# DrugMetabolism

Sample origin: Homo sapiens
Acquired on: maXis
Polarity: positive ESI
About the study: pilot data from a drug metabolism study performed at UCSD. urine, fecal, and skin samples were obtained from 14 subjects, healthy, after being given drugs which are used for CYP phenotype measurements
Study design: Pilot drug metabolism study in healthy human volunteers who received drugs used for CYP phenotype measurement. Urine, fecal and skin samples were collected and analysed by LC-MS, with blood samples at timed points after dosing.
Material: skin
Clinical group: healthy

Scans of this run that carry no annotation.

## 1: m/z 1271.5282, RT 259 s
1271.529,"100"; 1151.478,"5"; 1212.496,"4"; 834.455,"4"; 1211.512,"4"; 1213.514,"3"; 1092.469,"2"; 1091.462,"2"; 1152.480,"2"; 904.413,"2"; 770.374,"2"; 269.225,"2"; 441.717,"2"; 626.377,"2"; 776.436,"2"; 483.155,"2"; 530.269,"2"; 916.554,"2"

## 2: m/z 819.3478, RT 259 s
819.357,"100"; 699.313,"15"; 760.333,"11"; 434.756,"8"; 487.149,"7"; 816.460,"7"; 283.164,"7"; 815.457,"7"; 389.231,"6"; 344.148,"6"; 395.254,"6"; 583.236,"6"; 805.254,"6"; 149.060,"6"; 373.164,"6"; 665.708,"6"; 674.316,"6"; 713.795,"6"

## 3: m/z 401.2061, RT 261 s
401.207,"100"; 345.140,"24"; 376.999,"19"; 356.997,"18"; 368.003,"12"; 149.057,"11"; 133.973,"10"; 305.983,"10"; 115.959,"9"; 267.048,"9"; 341.211,"9"; 163.076,"8"; 367.030,"8"; 388.010,"8"; 105.031,"8"; 135.080,"8"; 282.289,"8"; 384.195,"8"

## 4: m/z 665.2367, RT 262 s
351.121,"100"; 337.105,"69"; 352.123,"21"; 338.108,"15"; 353.124,"4"; 339.107,"4"; 663.427,"4"; 663.379,"2"

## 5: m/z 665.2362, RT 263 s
337.104,"100"; 351.119,"98"; 338.108,"22"; 663.431,"21"; 352.124,"11"; 124.076,"9"; 663.374,"6"; 133.079,"5"; 353.125,"5"; 357.127,"5"; 337.228,"4"; 207.159,"4"; 349.200,"4"; 354.264,"4"; 339.191,"4"; 390.177,"4"; 579.121,"4"; 626.435,"4"

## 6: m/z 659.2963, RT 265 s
345.179,"100"; 337.106,"19"; 346.184,"16"; 289.113,"9"; 614.053,"7"; 391.250,"6"; 573.359,"6"; 348.163,"6"; 657.412,"6"; 362.677,"6"; 247.105,"5"; 261.107,"5"; 347.156,"5"; 643.377,"5"; 541.300,"5"; 196.105,"4"; 349.006,"4"; 470.227,"4"

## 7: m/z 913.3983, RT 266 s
913.400,"100"; 853.384,"16"; 223.152,"15"; 909.522,"13"; 181.098,"12"; 911.390,"12"; 455.050,"11"; 462.851,"11"; 838.185,"11"; 733.321,"10"; 618.265,"10"; 411.233,"10"; 491.037,"10"; 482.160,"9"; 697.180,"9"; 881.387,"9"; 223.110,"8"; 822.994,"8"

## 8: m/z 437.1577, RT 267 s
437.158,"100"; 161.126,"16"; 394.198,"15"; 332.289,"13"; 416.182,"11"; 420.267,"10"; 159.106,"9"; 251.181,"9"; 387.184,"9"; 262.107,"9"; 164.076,"8"; 191.145,"8"; 200.105,"8"; 399.099,"8"; 97.092,"8"; 373.173,"8"; 418.847,"8"; 221.113,"8"

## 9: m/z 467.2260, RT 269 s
467.225,"100"; 465.249,"13"; 465.320,"11"; 465.294,"9"; 243.055,"7"; 407.201,"6"; 445.916,"6"; 165.088,"5"; 229.102,"5"; 448.276,"5"; 447.349,"5"; 446.221,"4"; 297.090,"4"; 237.000,"4"; 137.106,"4"; 309.165,"4"; 329.152,"4"; 337.104,"4"

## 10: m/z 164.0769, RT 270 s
105.030,"100"; 164.078,"31"; 106.032,"11"

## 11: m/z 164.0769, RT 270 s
105.030,"100"; 164.078,"31"; 106.034,"15"; 149.076,"4"; 102.967,"3"; 89.058,"3"

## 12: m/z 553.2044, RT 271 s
553.205,"100"; 149.057,"26"; 551.320,"15"; 551.568,"13"; 193.087,"6"; 550.326,"4"; 551.654,"3"; 150.060,"3"; 385.133,"3"; 550.650,"2"; 133.087,"2"; 138.015,"2"; 221.140,"2"; 105.031,"2"; 550.990,"2"; 102.062,"2"; 341.089,"2"; 442.260,"2"

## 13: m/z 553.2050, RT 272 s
553.204,"100"; 551.320,"10"; 333.093,"8"; 551.655,"4"; 551.571,"4"; 177.114,"2"; 550.313,"2"; 334.095,"2"; 534.313,"1"; 155.102,"1"; 239.094,"1"; 124.079,"1"; 233.079,"1"; 149.061,"1"; 191.771,"1"; 451.232,"1"; 539.271,"1"; 365.188,"1"

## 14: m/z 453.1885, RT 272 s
453.192,"100"; 450.751,"5"; 121.095,"4"; 89.055,"4"; 171.111,"4"; 451.275,"4"; 256.070,"3"; 273.179,"3"; 166.099,"3"; 145.122,"3"; 124.077,"3"; 163.127,"2"; 353.147,"2"; 195.139,"2"; 335.221,"2"; 363.694,"2"; 440.165,"2"; 397.290,"2"

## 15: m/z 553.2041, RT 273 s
553.205,"100"; 551.323,"18"; 551.654,"16"; 551.567,"4"; 333.094,"3"; 431.164,"2"; 177.109,"2"; 133.084,"2"; 550.326,"2"; 89.055,"2"; 388.310,"2"; 188.104,"1"; 106.044,"1"; 389.304,"1"; 550.827,"1"; 334.100,"1"; 536.296,"1"; 209.116,"1"

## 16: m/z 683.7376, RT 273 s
683.735,"100"; 682.077,"13"; 681.744,"13"; 366.141,"13"; 365.134,"8"; 337.105,"8"; 133.083,"6"; 338.107,"4"; 188.103,"4"; 232.130,"4"; 89.054,"4"; 166.088,"3"; 276.157,"3"; 680.356,"3"; 339.109,"3"; 355.236,"3"; 681.392,"3"; 177.113,"3"

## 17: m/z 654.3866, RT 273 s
654.385,"100"; 353.178,"14"; 652.728,"10"; 652.389,"10"; 133.084,"10"; 652.048,"9"; 335.168,"7"; 177.109,"7"; 89.056,"6"; 166.088,"5"; 615.404,"4"; 354.180,"4"; 365.134,"4"; 254.141,"3"; 188.102,"3"; 291.226,"3"; 311.203,"3"; 336.171,"2"

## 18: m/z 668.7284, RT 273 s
668.725,"100"; 667.069,"11"; 666.717,"10"; 166.091,"5"; 89.054,"5"; 188.102,"5"; 133.084,"4"; 177.115,"4"; 144.071,"3"; 221.145,"3"; 311.204,"3"; 254.140,"2"; 298.169,"2"; 451.229,"2"; 243.149,"2"; 366.137,"2"; 650.021,"2"; 127.149,"2"

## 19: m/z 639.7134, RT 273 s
639.707,"100"; 637.714,"14"; 637.369,"12"; 133.083,"9"; 638.050,"9"; 177.111,"8"; 89.056,"6"; 636.436,"4"; 166.087,"4"; 291.232,"4"; 221.136,"3"; 365.133,"3"; 232.133,"3"; 311.205,"3"; 247.205,"3"; 276.156,"2"; 165.086,"2"; 209.120,"2"

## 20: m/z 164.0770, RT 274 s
105.030,"100"; 164.077,"29"; 106.033,"12"

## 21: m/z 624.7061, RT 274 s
622.028,"100"; 623.032,"22"; 624.699,"12"; 540.007,"5"; 622.692,"2"

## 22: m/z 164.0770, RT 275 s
105.030,"100"; 164.077,"35"; 106.033,"11"

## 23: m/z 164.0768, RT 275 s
105.029,"100"; 164.076,"25"; 106.033,"11"

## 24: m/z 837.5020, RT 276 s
837.500,"100"; 835.016,"10"; 835.518,"8"; 834.493,"6"; 133.083,"3"; 177.110,"3"; 89.055,"2"; 221.137,"1"; 291.230,"1"; 247.203,"1"; 804.993,"1"; 827.024,"1"; 175.094,"1"; 805.501,"1"; 265.161,"1"; 199.125,"1"; 188.101,"1"; 365.137,"1"

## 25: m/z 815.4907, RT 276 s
815.486,"100"; 813.000,"9"; 813.499,"5"; 812.479,"4"; 133.083,"4"; 177.113,"3"; 221.138,"2"; 89.055,"2"; 291.234,"2"; 124.078,"1"; 199.121,"1"; 243.149,"1"; 232.131,"1"; 265.166,"1"; 210.115,"1"; 146.092,"1"; 247.207,"1"; 163.076,"1"

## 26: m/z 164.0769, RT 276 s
105.030,"100"; 164.077,"35"; 106.033,"10"

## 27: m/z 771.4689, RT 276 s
771.460,"100"; 768.972,"10"; 769.482,"8"; 133.083,"7"; 768.451,"6"; 177.111,"5"; 221.137,"3"; 89.054,"3"; 291.232,"3"; 243.152,"2"; 433.051,"2"; 265.166,"2"; 427.105,"2"; 175.095,"2"; 155.099,"2"; 247.206,"1"; 199.125,"1"; 124.078,"1"

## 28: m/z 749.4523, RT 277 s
749.448,"100"; 746.966,"11"; 747.469,"10"; 133.083,"5"; 177.112,"4"; 89.055,"3"; 746.440,"3"; 291.232,"3"; 221.136,"3"; 243.153,"2"; 265.166,"2"; 247.205,"1"; 166.089,"1"; 199.125,"1"; 738.463,"1"; 131.068,"1"; 124.078,"1"; 87.041,"1"

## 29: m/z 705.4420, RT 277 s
365.137,"100"; 366.140,"19"

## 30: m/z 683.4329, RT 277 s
133.083,"100"; 177.110,"79"; 89.055,"67"; 681.431,"57"; 680.925,"54"; 221.138,"43"; 291.233,"38"; 247.205,"31"; 155.097,"31"; 199.124,"28"; 265.165,"28"; 680.396,"23"; 243.151,"23"; 165.089,"15"; 146.091,"15"; 124.077,"13"; 87.038,"13"; 366.140,"13"

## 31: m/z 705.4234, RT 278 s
705.422,"100"; 365.137,"53"; 366.139,"9"; 702.941,"7"; 703.444,"5"; 133.083,"4"; 177.111,"3"; 291.231,"2"; 221.139,"2"; 89.055,"2"; 247.206,"2"; 702.417,"1"; 199.125,"1"

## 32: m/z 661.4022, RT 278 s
661.396,"100"; 658.914,"6"; 133.083,"5"; 659.417,"4"; 177.111,"4"; 291.233,"3"; 89.056,"3"; 221.137,"3"; 658.385,"3"; 365.136,"2"; 247.205,"2"; 199.123,"2"; 243.153,"1"; 165.088,"1"; 155.097,"1"; 265.165,"1"; 87.039,"1"; 124.076,"1"

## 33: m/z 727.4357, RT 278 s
727.434,"100"; 724.954,"9"; 725.456,"6"; 133.083,"4"; 89.056,"2"; 724.428,"2"; 177.112,"2"; 221.135,"2"; 291.227,"2"; 247.203,"2"; 166.091,"1"; 188.102,"1"; 243.151,"1"; 144.074,"1"; 265.165,"1"; 276.156,"1"; 254.141,"1"; 716.451,"1"

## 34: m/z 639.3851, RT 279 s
639.383,"100"; 636.904,"7"; 637.404,"5"; 133.083,"5"; 177.112,"4"; 221.138,"3"; 89.056,"2"; 636.373,"2"; 628.395,"2"; 199.124,"2"; 291.234,"1"; 243.149,"1"; 155.098,"1"; 265.165,"1"; 87.040,"1"; 628.890,"1"; 188.101,"1"; 165.090,"1"

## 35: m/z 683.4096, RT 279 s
683.409,"100"; 680.930,"8"; 681.432,"5"; 133.084,"4"; 89.056,"3"; 177.111,"2"; 221.138,"2"; 680.396,"2"; 291.231,"2"; 247.203,"2"; 365.136,"1"; 265.165,"1"; 199.126,"1"; 366.137,"1"; 165.091,"1"; 121.061,"1"; 87.039,"1"; 672.421,"1"

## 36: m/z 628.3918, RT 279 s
133.083,"100"; 89.055,"66"; 625.359,"63"; 166.089,"52"; 177.111,"46"; 625.861,"46"; 291.233,"45"; 451.229,"41"; 247.204,"41"; 628.395,"40"; 232.128,"39"; 276.155,"38"; 188.104,"37"; 210.116,"36"; 144.074,"35"; 254.141,"35"; 85.096,"34"; 333.219,"32"

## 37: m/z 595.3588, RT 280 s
595.356,"100"; 133.083,"5"; 592.875,"4"; 593.376,"3"; 177.111,"3"; 89.055,"2"; 592.347,"2"; 291.231,"1"; 221.138,"1"; 155.097,"1"; 584.865,"1"; 247.207,"1"; 85.095,"1"; 243.152,"1"; 199.125,"1"; 121.061,"1"; 144.075,"1"; 188.101,"1"

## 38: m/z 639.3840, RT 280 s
639.384,"100"; 636.899,"5"; 637.408,"3"; 133.083,"3"; 177.111,"2"; 89.055,"2"; 221.138,"2"; 636.380,"2"; 291.234,"2"; 199.123,"1"; 247.208,"1"; 243.153,"1"; 144.074,"1"; 166.090,"1"; 265.165,"1"; 339.157,"1"; 628.386,"1"; 276.153,"1"

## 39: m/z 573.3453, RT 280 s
573.344,"100"; 133.084,"5"; 570.335,"3"; 570.844,"3"; 177.110,"3"; 89.055,"2"; 221.138,"2"; 291.236,"2"; 247.204,"2"; 199.126,"2"; 121.062,"1"; 571.365,"1"; 562.354,"1"; 155.097,"1"; 165.090,"1"; 209.118,"1"; 85.096,"1"; 188.101,"1"

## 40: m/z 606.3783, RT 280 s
603.345,"100"; 133.083,"72"; 89.055,"63"; 166.088,"51"; 603.846,"48"; 604.348,"44"; 254.141,"41"; 232.129,"37"; 177.111,"36"; 602.849,"34"; 291.231,"34"; 85.096,"32"; 144.075,"32"; 188.102,"32"; 247.209,"29"; 289.188,"26"; 276.151,"24"; 311.200,"22"

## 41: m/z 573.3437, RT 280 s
573.343,"100"; 133.083,"3"; 570.861,"3"; 177.111,"3"; 571.345,"3"; 570.333,"3"; 89.056,"2"; 221.138,"2"; 570.669,"2"; 291.231,"2"; 562.354,"1"; 199.123,"1"; 562.852,"1"; 166.089,"1"; 570.999,"1"; 165.089,"1"; 85.096,"1"; 87.039,"1"

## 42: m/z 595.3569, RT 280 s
595.356,"100"; 133.083,"4"; 593.374,"3"; 592.868,"2"; 89.056,"2"; 592.348,"2"; 221.137,"2"; 177.111,"2"; 247.206,"2"; 124.079,"1"; 291.234,"1"; 165.088,"1"; 199.123,"1"; 155.098,"1"; 121.062,"1"; 85.097,"1"; 584.371,"1"; 265.164,"1"

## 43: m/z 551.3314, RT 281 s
551.330,"100"; 133.083,"4"; 548.321,"3"; 89.055,"3"; 548.822,"2"; 177.112,"2"; 221.136,"1"; 155.097,"1"; 549.336,"1"; 165.090,"1"; 199.124,"1"; 540.342,"1"; 85.096,"1"; 247.204,"1"; 188.103,"1"; 232.128,"1"; 540.837,"1"; 291.239,"1"

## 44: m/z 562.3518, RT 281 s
89.056,"100"; 166.087,"76"; 188.102,"71"; 559.319,"66"; 133.083,"61"; 177.111,"53"; 559.817,"51"; 451.227,"45"; 291.233,"42"; 163.077,"34"; 247.207,"33"; 210.115,"30"; 495.258,"29"; 407.203,"29"; 560.317,"28"; 559.376,"27"; 144.076,"24"; 289.194,"24"

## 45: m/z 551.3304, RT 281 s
551.329,"100"; 133.083,"4"; 89.054,"3"; 548.848,"3"; 247.208,"3"; 549.343,"2"; 548.328,"2"; 221.140,"2"; 121.062,"2"; 291.231,"1"; 540.339,"1"; 177.110,"1"; 407.201,"1"; 166.089,"1"; 232.130,"1"; 540.841,"1"; 155.097,"1"; 85.095,"1"

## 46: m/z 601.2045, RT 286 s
601.205,"100"; 381.093,"4"; 233.079,"4"; 479.167,"2"; 382.099,"2"; 133.082,"2"; 598.392,"1"; 177.111,"1"; 583.438,"1"; 480.169,"1"; 221.137,"1"; 261.105,"1"; 234.084,"1"; 518.374,"1"; 599.385,"1"

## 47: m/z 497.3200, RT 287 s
497.320,"100"; 133.083,"5"; 89.055,"4"; 177.110,"3"; 495.389,"3"; 495.303,"2"; 494.311,"2"; 131.068,"1"; 188.102,"1"; 345.253,"1"; 494.829,"1"; 113.125,"1"; 99.113,"1"; 134.088,"1"; 85.096,"1"; 327.192,"1"; 221.151,"1"; 487.344,"1"

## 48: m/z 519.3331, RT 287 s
517.371,"100"; 519.332,"69"; 133.082,"3"; 177.111,"2"; 89.055,"2"

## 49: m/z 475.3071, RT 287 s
473.345,"100"; 475.307,"70"; 133.084,"4"; 89.056,"3"; 472.300,"2"

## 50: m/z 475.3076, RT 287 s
475.307,"100"; 473.345,"96"; 472.302,"3"; 133.084,"3"; 177.111,"3"; 89.055,"3"

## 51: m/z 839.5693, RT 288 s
839.570,"100"; 835.612,"1"; 837.557,"1"; 837.616,"1"; 836.619,"1"

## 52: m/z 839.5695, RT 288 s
839.568,"100"; 835.614,"2"; 836.625,"1"

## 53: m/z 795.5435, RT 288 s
795.543,"100"; 791.592,"1"

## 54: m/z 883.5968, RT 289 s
883.597,"100"; 879.652,"2"; 880.617,"1"; 881.647,"1"; 881.522,"1"; 99.111,"1"

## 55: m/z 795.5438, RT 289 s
795.543,"100"; 791.590,"1"

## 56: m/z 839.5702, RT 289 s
839.570,"100"; 835.620,"1"; 836.610,"1"

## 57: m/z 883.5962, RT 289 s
883.596,"100"; 879.648,"2"; 880.644,"1"; 881.553,"1"; 819.596,"1"; 881.469,"1"

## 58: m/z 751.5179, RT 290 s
751.518,"100"; 751.393,"1"

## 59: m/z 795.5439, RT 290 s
795.544,"100"; 791.586,"1"

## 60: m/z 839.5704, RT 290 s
839.570,"100"; 835.615,"2"; 837.548,"1"; 836.618,"1"
